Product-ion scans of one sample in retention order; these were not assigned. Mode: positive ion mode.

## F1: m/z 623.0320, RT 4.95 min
mz:623.0317 | i:999 / mz:558.0137 | i:270 / mz:541.0070 | i:100 / mz:540.0040 | i:788 / mz:477.9853 | i:304
mz:475.9899 | i:174 / mz:457.9775 | i:49 / mz:455.9828 | i:153 / mz:415.9657 | i:114 / mz:413.9713 | i:131
mz:393.9638 | i:170 / mz:351.9507 | i:70 / mz:331.9432 | i:116 / mz:289.9305 | i:41

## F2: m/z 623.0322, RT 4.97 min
mz:623.0316 | i:999 / mz:558.0153 | i:292 / mz:541.0056 | i:96 / mz:540.0037 | i:848 / mz:477.9857 | i:337
mz:475.9901 | i:182 / mz:457.9807 | i:52 / mz:455.9826 | i:168 / mz:415.9664 | i:121 / mz:413.9706 | i:114
mz:393.9636 | i:206 / mz:351.9496 | i:73 / mz:331.9432 | i:114 / mz:289.9308 | i:61

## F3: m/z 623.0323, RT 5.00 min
mz:623.0317 | i:999 / mz:558.0154 | i:275 / mz:541.0057 | i:98 / mz:540.0042 | i:824 / mz:477.9853 | i:292
mz:475.9896 | i:173 / mz:457.9792 | i:52 / mz:455.9830 | i:149 / mz:415.9654 | i:111 / mz:413.9704 | i:117
mz:393.9630 | i:176 / mz:351.9517 | i:81 / mz:331.9432 | i:96 / mz:289.9301 | i:57

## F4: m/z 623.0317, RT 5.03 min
mz:623.0317 | i:999 / mz:558.0157 | i:261 / mz:541.0043 | i:76 / mz:540.0035 | i:827 / mz:477.9858 | i:318
mz:475.9888 | i:199 / mz:457.9766 | i:53 / mz:455.9822 | i:165 / mz:415.9664 | i:110 / mz:413.9701 | i:113
mz:393.9628 | i:184 / mz:351.9502 | i:68 / mz:331.9436 | i:88 / mz:289.9305 | i:61

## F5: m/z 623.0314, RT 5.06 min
mz:623.0315 | i:999 / mz:558.0153 | i:261 / mz:541.0077 | i:83 / mz:540.0035 | i:789 / mz:477.9857 | i:294
mz:475.9895 | i:158 / mz:457.9813 | i:53 / mz:455.9821 | i:154 / mz:415.9654 | i:97 / mz:413.9713 | i:103
mz:393.9641 | i:172 / mz:351.9504 | i:73 / mz:331.9437 | i:81 / mz:289.9309 | i:65

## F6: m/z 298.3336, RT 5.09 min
mz:298.3344 | i:999 / mz:254.2695 | i:243 / mz:239.1190 | i:46 / mz:214.8967 | i:61 / mz:213.1057 | i:46
mz:187.2057 | i:90 / mz:186.2010 | i:531 / mz:183.0961 | i:50 / mz:162.0774 | i:66 / mz:158.9007 | i:68
mz:156.9923 | i:48 / mz:130.8613 | i:47 / mz:81.0354 | i:63

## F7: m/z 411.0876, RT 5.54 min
mz:411.0869 | i:999 / mz:210.9074 | i:31

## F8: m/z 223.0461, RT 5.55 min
mz:210.9883 | i:86 / mz:209.9924 | i:300 / mz:208.9945 | i:999 / mz:208.0135 | i:98 / mz:207.0135 | i:908
mz:196.9518 | i:85 / mz:194.9749 | i:110 / mz:192.9783 | i:86 / mz:190.9806 | i:602 / mz:180.9592 | i:99
mz:179.0998 | i:67 / mz:178.9135 | i:66 / mz:169.0164 | i:110 / mz:158.9465 | i:86

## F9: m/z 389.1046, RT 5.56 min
mz:301.0455 | i:79 / mz:300.0504 | i:81 / mz:299.0497 | i:357 / mz:283.0196 | i:42 / mz:281.0377 | i:161
mz:227.0193 | i:88 / mz:226.0269 | i:154 / mz:225.0254 | i:999 / mz:224.0472 | i:86 / mz:223.0459 | i:419
mz:208.0138 | i:37 / mz:207.0136 | i:247 / mz:167.0333 | i:96 / mz:149.0201 | i:99

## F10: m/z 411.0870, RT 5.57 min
mz:411.0865 | i:999 / mz:285.0150 | i:16 / mz:225.0261 | i:16 / mz:136.8904 | i:29

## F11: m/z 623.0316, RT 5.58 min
mz:623.0316 | i:999 / mz:558.0154 | i:244 / mz:541.0069 | i:93 / mz:540.0041 | i:833 / mz:477.9844 | i:300
mz:475.9906 | i:137 / mz:457.9784 | i:56 / mz:455.9822 | i:142 / mz:415.9677 | i:104 / mz:413.9695 | i:104
mz:393.9633 | i:143 / mz:351.9512 | i:51 / mz:331.9424 | i:77 / mz:289.9305 | i:46

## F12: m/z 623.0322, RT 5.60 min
mz:623.0314 | i:999 / mz:558.0153 | i:295 / mz:541.0082 | i:98 / mz:540.0035 | i:890 / mz:477.9857 | i:323
mz:475.9898 | i:201 / mz:457.9774 | i:55 / mz:455.9828 | i:191 / mz:415.9666 | i:110 / mz:413.9697 | i:144
mz:393.9635 | i:193 / mz:351.9507 | i:84 / mz:331.9431 | i:117 / mz:289.9307 | i:71

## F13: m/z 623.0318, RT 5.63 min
mz:623.0318 | i:999 / mz:558.0150 | i:272 / mz:541.0056 | i:101 / mz:540.0037 | i:884 / mz:477.9856 | i:321
mz:475.9902 | i:193 / mz:457.9802 | i:60 / mz:455.9827 | i:170 / mz:415.9663 | i:116 / mz:413.9696 | i:111
mz:393.9629 | i:202 / mz:351.9507 | i:83 / mz:331.9444 | i:92 / mz:289.9314 | i:54

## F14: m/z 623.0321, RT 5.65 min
mz:623.0321 | i:999 / mz:558.0150 | i:266 / mz:541.0074 | i:86 / mz:540.0039 | i:862 / mz:477.9859 | i:305
mz:475.9904 | i:182 / mz:457.9795 | i:60 / mz:455.9830 | i:160 / mz:415.9660 | i:122 / mz:413.9700 | i:101
mz:393.9639 | i:184 / mz:351.9499 | i:66 / mz:331.9435 | i:95 / mz:289.9294 | i:55

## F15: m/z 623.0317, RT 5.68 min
mz:623.0320 | i:999 / mz:558.0151 | i:272 / mz:541.0054 | i:94 / mz:540.0035 | i:819 / mz:477.9855 | i:302
mz:475.9884 | i:160 / mz:457.9774 | i:53 / mz:455.9821 | i:154 / mz:415.9662 | i:113 / mz:413.9698 | i:109
mz:393.9622 | i:163 / mz:351.9511 | i:67 / mz:331.9432 | i:99 / mz:289.9300 | i:66

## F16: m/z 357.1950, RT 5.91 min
mz:357.1933 | i:212 / mz:355.2714 | i:999 / mz:355.1730 | i:146 / mz:318.9086 | i:57 / mz:280.0798 | i:52
mz:250.9233 | i:77 / mz:220.9172 | i:114 / mz:206.9033 | i:64 / mz:137.0753 | i:66

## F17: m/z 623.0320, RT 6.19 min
mz:623.0319 | i:999 / mz:558.0150 | i:276 / mz:541.0061 | i:84 / mz:540.0038 | i:865 / mz:477.9851 | i:328
mz:475.9890 | i:193 / mz:457.9779 | i:50 / mz:455.9827 | i:169 / mz:415.9655 | i:119 / mz:413.9702 | i:123
mz:393.9633 | i:197 / mz:351.9509 | i:68 / mz:331.9438 | i:115 / mz:289.9298 | i:62

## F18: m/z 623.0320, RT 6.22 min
mz:623.0317 | i:999 / mz:558.0150 | i:274 / mz:541.0067 | i:95 / mz:540.0037 | i:833 / mz:477.9855 | i:341
mz:475.9897 | i:187 / mz:457.9776 | i:58 / mz:455.9828 | i:166 / mz:415.9665 | i:106 / mz:413.9702 | i:114
mz:393.9626 | i:204 / mz:351.9508 | i:71 / mz:331.9430 | i:105 / mz:289.9297 | i:76

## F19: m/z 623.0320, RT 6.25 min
mz:623.0318 | i:999 / mz:558.0147 | i:316 / mz:541.0064 | i:98 / mz:540.0046 | i:868 / mz:477.9854 | i:331
mz:475.9900 | i:188 / mz:457.9778 | i:63 / mz:455.9835 | i:181 / mz:415.9654 | i:119 / mz:413.9707 | i:133
mz:393.9634 | i:187 / mz:351.9512 | i:75 / mz:331.9440 | i:96 / mz:289.9307 | i:72

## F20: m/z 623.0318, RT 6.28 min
mz:623.0312 | i:999 / mz:558.0148 | i:289 / mz:541.0050 | i:87 / mz:540.0040 | i:814 / mz:477.9844 | i:322
mz:475.9898 | i:222 / mz:457.9776 | i:58 / mz:455.9831 | i:155 / mz:415.9664 | i:123 / mz:413.9710 | i:108
mz:393.9630 | i:179 / mz:351.9502 | i:81 / mz:331.9437 | i:93 / mz:289.9307 | i:51

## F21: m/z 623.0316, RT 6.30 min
mz:623.0316 | i:999 / mz:558.0147 | i:254 / mz:541.0082 | i:85 / mz:540.0034 | i:824 / mz:477.9849 | i:313
mz:475.9899 | i:165 / mz:457.9775 | i:51 / mz:455.9833 | i:144 / mz:415.9662 | i:109 / mz:413.9706 | i:105
mz:393.9632 | i:175 / mz:351.9503 | i:65 / mz:331.9432 | i:92 / mz:289.9297 | i:51

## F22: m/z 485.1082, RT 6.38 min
mz:485.1085 | i:999 / mz:262.9109 | i:19 / mz:194.9115 | i:21

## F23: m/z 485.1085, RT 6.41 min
mz:485.1085 | i:999 / mz:301.0457 | i:6 / mz:251.0251 | i:7 / mz:227.0229 | i:7 / mz:223.0475 | i:6

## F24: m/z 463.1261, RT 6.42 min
mz:355.0612 | i:113 / mz:301.0473 | i:130 / mz:300.0501 | i:293 / mz:299.0496 | i:999 / mz:284.9962 | i:137
mz:283.0207 | i:85 / mz:282.0400 | i:95 / mz:281.0375 | i:403 / mz:226.0257 | i:169 / mz:225.0255 | i:832
mz:224.0475 | i:125 / mz:223.0460 | i:595 / mz:207.0135 | i:236 / mz:167.0332 | i:80

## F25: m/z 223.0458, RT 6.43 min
mz:216.9605 | i:104 / mz:209.9930 | i:225 / mz:208.9936 | i:999 / mz:208.0144 | i:130 / mz:207.0154 | i:381
mz:192.9756 | i:88 / mz:190.9810 | i:486 / mz:189.0023 | i:127 / mz:155.9557 | i:92

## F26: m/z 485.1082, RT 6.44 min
mz:485.1091 | i:999 / mz:226.9366 | i:11 / mz:128.9231 | i:9

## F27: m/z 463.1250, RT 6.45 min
mz:301.0500 | i:199 / mz:300.0502 | i:454 / mz:299.0495 | i:999 / mz:284.9987 | i:205 / mz:283.0163 | i:128
mz:282.0408 | i:121 / mz:281.0379 | i:469 / mz:226.0285 | i:154 / mz:225.0252 | i:924 / mz:224.0483 | i:224
mz:223.0453 | i:664 / mz:207.0134 | i:311 / mz:167.0315 | i:104 / mz:149.0201 | i:157

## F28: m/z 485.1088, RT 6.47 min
mz:485.1081 | i:999 / mz:282.8820 | i:38

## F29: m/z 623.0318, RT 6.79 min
mz:623.0316 | i:999 / mz:558.0147 | i:268 / mz:541.0062 | i:91 / mz:540.0035 | i:825 / mz:477.9860 | i:291
mz:475.9893 | i:194 / mz:455.9827 | i:134 / mz:415.9670 | i:117 / mz:413.9702 | i:110 / mz:393.9642 | i:192
mz:353.9467 | i:49 / mz:351.9512 | i:69 / mz:331.9427 | i:89 / mz:289.9303 | i:49

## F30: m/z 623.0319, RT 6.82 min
mz:623.0320 | i:999 / mz:558.0150 | i:264 / mz:541.0065 | i:100 / mz:540.0038 | i:889 / mz:477.9853 | i:328
mz:475.9890 | i:195 / mz:457.9779 | i:60 / mz:455.9819 | i:161 / mz:415.9661 | i:127 / mz:413.9694 | i:116
mz:393.9621 | i:192 / mz:351.9507 | i:68 / mz:331.9431 | i:92 / mz:289.9297 | i:61

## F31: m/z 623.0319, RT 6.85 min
mz:623.0314 | i:999 / mz:558.0143 | i:263 / mz:541.0051 | i:92 / mz:540.0034 | i:828 / mz:477.9850 | i:284
mz:475.9891 | i:158 / mz:457.9785 | i:47 / mz:455.9824 | i:132 / mz:415.9661 | i:108 / mz:413.9706 | i:120
mz:393.9636 | i:171 / mz:351.9514 | i:72 / mz:331.9437 | i:94 / mz:289.9307 | i:50

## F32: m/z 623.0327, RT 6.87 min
mz:623.0313 | i:999 / mz:558.0145 | i:259 / mz:541.0070 | i:96 / mz:540.0042 | i:839 / mz:477.9849 | i:285
mz:475.9901 | i:189 / mz:457.9792 | i:45 / mz:455.9820 | i:168 / mz:415.9663 | i:108 / mz:413.9707 | i:102
mz:393.9636 | i:204 / mz:351.9505 | i:58 / mz:331.9437 | i:85 / mz:289.9305 | i:56

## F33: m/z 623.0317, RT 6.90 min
mz:623.0317 | i:999 / mz:558.0148 | i:257 / mz:541.0068 | i:86 / mz:540.0034 | i:828 / mz:477.9856 | i:318
mz:475.9897 | i:182 / mz:457.9797 | i:62 / mz:455.9830 | i:153 / mz:415.9660 | i:109 / mz:413.9699 | i:134
mz:393.9624 | i:168 / mz:351.9500 | i:72 / mz:331.9432 | i:105 / mz:289.9305 | i:57

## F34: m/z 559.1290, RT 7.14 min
mz:559.1289 | i:999 / mz:357.0655 | i:12 / mz:225.0446 | i:7 / mz:184.8684 | i:17 / mz:132.9598 | i:7

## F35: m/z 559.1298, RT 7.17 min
mz:559.1298 | i:999 / mz:357.0593 | i:6 / mz:356.0627 | i:6 / mz:301.0453 | i:6 / mz:225.0318 | i:5
mz:223.0481 | i:6

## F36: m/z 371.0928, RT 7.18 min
mz:355.0625 | i:70 / mz:303.0056 | i:113 / mz:299.0500 | i:425 / mz:286.9944 | i:76 / mz:285.9973 | i:146
mz:284.9968 | i:999 / mz:283.0193 | i:120 / mz:281.0379 | i:86 / mz:270.9624 | i:57 / mz:268.9645 | i:211
mz:267.9825 | i:84 / mz:266.9857 | i:376 / mz:149.0201 | i:105 / mz:73.0109 | i:235

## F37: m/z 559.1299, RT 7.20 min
mz:559.1285 | i:999 / mz:344.8528 | i:15 / mz:128.9263 | i:15

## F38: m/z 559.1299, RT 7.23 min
mz:559.1293 | i:999 / mz:294.8696 | i:27 / mz:128.9272 | i:32

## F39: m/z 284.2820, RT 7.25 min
mz:284.2821 | i:999 / mz:282.2631 | i:106 / mz:240.2489 | i:98 / mz:121.0703 | i:52 / mz:116.0762 | i:106
mz:102.0592 | i:78 / mz:95.0535 | i:51 / mz:88.0422 | i:89

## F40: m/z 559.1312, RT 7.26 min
mz:559.1299 | i:999 / mz:294.8659 | i:48 / mz:200.9328 | i:43 / mz:91.0499 | i:36

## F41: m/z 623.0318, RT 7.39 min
mz:623.0311 | i:999 / mz:558.0151 | i:248 / mz:541.0070 | i:93 / mz:540.0042 | i:790 / mz:477.9848 | i:309
mz:475.9901 | i:166 / mz:457.9791 | i:55 / mz:455.9829 | i:150 / mz:415.9677 | i:102 / mz:413.9705 | i:117
mz:393.9639 | i:162 / mz:351.9506 | i:83 / mz:331.9431 | i:102 / mz:289.9307 | i:51

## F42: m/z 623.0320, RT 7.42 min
mz:623.0322 | i:999 / mz:558.0146 | i:294 / mz:541.0074 | i:93 / mz:540.0041 | i:867 / mz:477.9849 | i:330
mz:475.9904 | i:192 / mz:455.9824 | i:157 / mz:415.9657 | i:121 / mz:413.9711 | i:117 / mz:393.9640 | i:185
mz:351.9510 | i:72 / mz:331.9442 | i:99 / mz:289.9303 | i:73 / mz:269.9235 | i:48

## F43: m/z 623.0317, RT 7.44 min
mz:623.0310 | i:999 / mz:558.0154 | i:284 / mz:541.0086 | i:111 / mz:540.0036 | i:892 / mz:477.9853 | i:333
mz:475.9891 | i:186 / mz:457.9796 | i:50 / mz:455.9828 | i:185 / mz:415.9665 | i:109 / mz:413.9728 | i:149
mz:393.9629 | i:191 / mz:351.9500 | i:79 / mz:331.9430 | i:87 / mz:289.9299 | i:63

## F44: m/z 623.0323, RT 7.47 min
mz:623.0323 | i:999 / mz:558.0156 | i:284 / mz:541.0074 | i:97 / mz:540.0044 | i:851 / mz:477.9852 | i:328
mz:475.9901 | i:188 / mz:457.9783 | i:52 / mz:455.9829 | i:149 / mz:415.9652 | i:110 / mz:413.9709 | i:121
mz:393.9633 | i:185 / mz:351.9501 | i:51 / mz:331.9427 | i:116 / mz:289.9312 | i:43

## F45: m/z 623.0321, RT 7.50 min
mz:623.0323 | i:999 / mz:558.0165 | i:264 / mz:541.0074 | i:92 / mz:540.0040 | i:857 / mz:477.9862 | i:310
mz:475.9904 | i:188 / mz:457.9794 | i:59 / mz:455.9828 | i:179 / mz:415.9665 | i:110 / mz:413.9705 | i:118
mz:393.9626 | i:188 / mz:351.9500 | i:57 / mz:331.9435 | i:92 / mz:289.9305 | i:59

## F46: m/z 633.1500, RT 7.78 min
mz:633.1500 | i:999 / mz:363.8467 | i:18 / mz:362.8492 | i:18 / mz:357.0554 | i:21 / mz:355.0637 | i:38
mz:329.2286 | i:13 / mz:301.0472 | i:16 / mz:294.8515 | i:11 / mz:266.9829 | i:11 / mz:226.9362 | i:13
mz:226.8898 | i:11 / mz:223.0416 | i:14 / mz:184.8666 | i:33 / mz:158.9465 | i:12

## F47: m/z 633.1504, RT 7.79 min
mz:633.1502 | i:999 / mz:361.0191 | i:13 / mz:357.0605 | i:6 / mz:356.0593 | i:6 / mz:355.0577 | i:7
mz:300.0511 | i:7 / mz:286.9909 | i:6 / mz:284.8003 | i:5 / mz:225.0355 | i:6 / mz:223.0527 | i:9
mz:184.8702 | i:10 / mz:73.0092 | i:6

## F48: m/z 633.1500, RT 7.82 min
mz:633.1503 | i:999 / mz:361.0169 | i:6 / mz:357.0569 | i:15 / mz:356.0651 | i:8 / mz:294.8512 | i:10
mz:284.9985 | i:5 / mz:224.0457 | i:5 / mz:223.0449 | i:8 / mz:184.8673 | i:10 / mz:158.9392 | i:5

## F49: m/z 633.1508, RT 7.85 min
mz:633.1500 | i:999 / mz:424.7587 | i:27 / mz:380.9489 | i:24 / mz:357.0715 | i:25 / mz:356.0582 | i:24
mz:346.7829 | i:35 / mz:294.8518 | i:59 / mz:292.1823 | i:25 / mz:226.9297 | i:30 / mz:226.8587 | i:24
mz:185.8661 | i:24 / mz:184.8649 | i:70 / mz:160.9359 | i:27

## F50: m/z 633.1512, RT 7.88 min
mz:633.1514 | i:999 / mz:294.8571 | i:67 / mz:284.7998 | i:42 / mz:226.9380 | i:60 / mz:184.8697 | i:176

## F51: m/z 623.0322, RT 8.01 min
mz:623.0320 | i:999 / mz:558.0156 | i:220 / mz:541.0069 | i:83 / mz:540.0037 | i:757 / mz:478.9819 | i:40
mz:477.9845 | i:293 / mz:475.9895 | i:130 / mz:457.9776 | i:41 / mz:455.9820 | i:133 / mz:415.9659 | i:100
mz:413.9700 | i:113 / mz:393.9632 | i:136 / mz:351.9517 | i:64 / mz:331.9427 | i:74

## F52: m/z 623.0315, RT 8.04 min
mz:623.0320 | i:999 / mz:558.0156 | i:242 / mz:541.0076 | i:82 / mz:540.0043 | i:805 / mz:477.9843 | i:298
mz:475.9903 | i:159 / mz:455.9827 | i:127 / mz:415.9662 | i:92 / mz:413.9702 | i:115 / mz:393.9629 | i:143
mz:353.9475 | i:44 / mz:351.9498 | i:68 / mz:331.9431 | i:71 / mz:289.9309 | i:53

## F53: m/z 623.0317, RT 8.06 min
mz:623.0314 | i:999 / mz:558.0142 | i:249 / mz:541.0067 | i:93 / mz:540.0035 | i:810 / mz:477.9853 | i:304
mz:475.9888 | i:200 / mz:455.9833 | i:127 / mz:415.9658 | i:116 / mz:413.9701 | i:123 / mz:393.9633 | i:177
mz:351.9496 | i:67 / mz:331.9442 | i:81 / mz:290.9143 | i:42 / mz:289.9297 | i:45

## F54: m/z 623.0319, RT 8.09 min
mz:623.0317 | i:999 / mz:558.0146 | i:271 / mz:541.0052 | i:98 / mz:540.0034 | i:757 / mz:477.9855 | i:261
mz:475.9902 | i:180 / mz:457.9791 | i:48 / mz:455.9820 | i:152 / mz:415.9661 | i:101 / mz:413.9688 | i:97
mz:393.9637 | i:173 / mz:351.9492 | i:61 / mz:331.9444 | i:101 / mz:289.9283 | i:56

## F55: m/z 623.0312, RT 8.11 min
mz:623.0319 | i:999 / mz:558.0142 | i:266 / mz:541.0066 | i:74 / mz:540.0043 | i:815 / mz:477.9845 | i:326
mz:475.9881 | i:177 / mz:457.9778 | i:70 / mz:455.9823 | i:186 / mz:415.9663 | i:86 / mz:413.9707 | i:103
mz:393.9637 | i:176 / mz:351.9500 | i:72 / mz:331.9432 | i:106 / mz:289.9315 | i:67

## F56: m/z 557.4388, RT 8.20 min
mz:557.4376 | i:999 / mz:352.7950 | i:47 / mz:302.8079 | i:36 / mz:285.8032 | i:86 / mz:256.2486 | i:40
mz:252.8600 | i:38 / mz:242.8307 | i:37 / mz:194.0930 | i:36 / mz:185.8670 | i:108 / mz:184.8665 | i:231
mz:158.9413 | i:55 / mz:115.0457 | i:35 / mz:107.9368 | i:78

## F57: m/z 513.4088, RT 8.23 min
mz:513.4095 | i:999 / mz:332.8074 | i:39 / mz:284.8033 | i:41 / mz:283.2520 | i:52 / mz:256.2483 | i:76
mz:253.0249 | i:34 / mz:184.8673 | i:241 / mz:107.9340 | i:61

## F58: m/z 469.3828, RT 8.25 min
mz:469.3804 | i:999 / mz:285.8055 | i:57 / mz:284.8019 | i:166 / mz:262.8490 | i:63 / mz:225.0708 | i:58
mz:185.8679 | i:109 / mz:184.8680 | i:394 / mz:162.8839 | i:144 / mz:80.9128 | i:85

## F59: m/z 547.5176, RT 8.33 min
mz:547.5143 | i:17 / mz:530.4896 | i:49 / mz:513.4662 | i:16 / mz:362.8413 | i:18 / mz:352.7948 | i:14
mz:294.8519 | i:19 / mz:228.1960 | i:23 / mz:227.1937 | i:212 / mz:226.8608 | i:24 / mz:211.1705 | i:114
mz:210.1663 | i:999 / mz:184.8675 | i:92 / mz:109.0721 | i:27 / mz:95.0522 | i:15

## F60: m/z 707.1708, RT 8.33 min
mz:707.1703 | i:999 / mz:446.7047 | i:34 / mz:371.0938 | i:14 / mz:359.0225 | i:14 / mz:357.0550 | i:19
mz:356.0602 | i:14 / mz:355.0572 | i:24 / mz:286.8011 | i:12 / mz:286.0025 | i:12 / mz:284.7988 | i:17
mz:224.0493 | i:19 / mz:223.0582 | i:13 / mz:200.9325 | i:29 / mz:184.8674 | i:45

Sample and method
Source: Cyanobacteria
Instrument: maXis
This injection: method: C18 reversed phase, ESI, maXis Q-TOF
Dataset: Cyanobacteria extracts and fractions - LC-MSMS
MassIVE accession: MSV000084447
